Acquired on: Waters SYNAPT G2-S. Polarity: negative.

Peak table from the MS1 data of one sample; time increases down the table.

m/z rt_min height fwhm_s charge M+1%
407.989 4.01 2.1e3 6 - -
265.998 4.01 1.9e3 3 - -
431.045 4.01 1.5e3 3 1 28
543.964 4.01 1.3e3 5 - -
475.977 4.01 1.2e3 7 - -
333.985 4.01 1.1e3 7 - -
123.033 4.01 9.7e2 6 - -
401.973 4.01 9.0e2 6 - -
261.986 4.01 6.0e2 5 - -
206.044 4.01 5.8e2 5 - -
611.952 4.01 5.5e2 6 - -
160.039 4.01 4.2e2 4 - -
679.937 4.01 4.0e2 5 - -
605.937 4.01 3.8e2 8 - -
228.026 4.01 3.8e2 15 - -
363.118 4.01 3.6e2 9 - -
254.916 4.06 5.5e2 17 - -
221.093 4.08 1.1e3 8 - -
289.080 4.08 4.0e2 17 - -
308.099 4.09 5.3e2 36 - -
322.902 4.09 4.3e2 9 - -
528.862 4.11 4.0e2 4 - -
544.824 4.13 3.4e2 3 - -
430.837 4.15 5.3e2 29 - -
368.169 4.16 1.0e3 4 - -
408.090 4.16 8.3e2 5 - -
713.176 4.16 4.2e2 8 - -
382.895 4.18 6.7e2 38 - -
222.080 4.18 5.6e2 4 - -
713.165 4.18 4.6e2 6 - -
433.112 4.18 4.3e2 6 - -
357.081 4.18 4.1e2 7 - -
234.872 4.18 3.9e2 22 - -
366.933 4.18 3.4e2 8 - -
227.140 4.20 2.0e3 8 1 13
356.081 4.20 1.9e3 9 2 26
295.127 4.20 1.1e3 8 - -
256.081 4.20 4.3e2 3 - -
228.893 4.20 3.4e2 10 - -
334.024 4.20 3.4e2 5 - -
178.051 4.21 8.2e2 7 - -
389.193 4.21 5.5e2 12 - -
580.845 4.21 3.4e2 14 - -
293.078 4.24 2.8e3 6 - -
219.028 4.24 2.5e3 6 - -
296.082 4.24 2.4e3 6 - -
308.997 4.24 2.0e3 5 - -
151.040 4.24 1.6e3 6 - -
342.087 4.24 1.4e3 5 1 16
241.009 4.24 1.2e3 7 1 16
376.984 4.24 1.1e3 5 - -
444.972 4.24 1.1e3 8 - -
173.022 4.24 1.0e3 5 - -
369.033 4.24 1.0e3 4 - -
280.998 4.24 9.3e2 5 - -
512.958 4.24 7.7e2 5 - -
302.980 4.24 6.2e2 5 - -
438.956 4.24 6.1e2 5 - -
580.943 4.24 5.9e2 4 - -
234.994 4.24 5.6e2 8 - -
422.989 4.24 4.6e2 5 - -
107.051 4.24 4.1e2 7 - -
348.985 4.24 4.0e2 4 - -
370.966 4.26 4.9e2 10 - -
281.249 4.26 3.7e2 9 - -
330.881 4.28 6.6e2 37 - -
518.869 4.29 9.4e2 138 - -
766.370 4.29 7.6e2 4 - -
113.989 4.31 4.0e2 37 - -
216.124 4.33 3.8e2 10 - -
394.888 4.35 3.4e2 12 - -
650.867 4.36 4.5e2 18 - -
633.204 4.36 4.0e2 3 - -
300.987 4.38 8.7e2 11 - -
233.000 4.38 7.1e2 11 - -
360.913 4.38 7.1e2 62 - -
290.949 4.38 4.5e2 17 - -
218.983 4.38 3.7e2 50 - -
226.877 4.40 3.6e2 68 - -
181.049 4.43 3.3e3 6 - -
159.067 4.43 1.5e3 7 - -
213.964 4.43 1.4e3 6 - -
249.036 4.43 1.3e3 5 - -
317.023 4.43 7.7e2 6 - -
275.009 4.43 5.3e2 10 - -
368.973 4.43 4.9e2 8 - -
199.058 4.43 4.4e2 7 - -
436.961 4.43 3.7e2 14 - -
520.984 4.43 3.7e2 6 - -
99.009 4.43 3.4e2 10 - -
293.078 4.44 2.8e3 6 1 15
213.038 4.44 1.0e3 9 - -
145.051 4.44 5.4e2 5 - -
385.010 4.44 4.4e2 9 - -
349.013 4.44 4.2e2 12 - -
175.961 4.46 4.4e2 8 - -
426.923 4.46 3.8e2 36 - -
168.990 4.48 1.4e3 26 - -
154.947 4.51 6.5e2 12 - -
262.928 4.51 3.4e2 12 - -
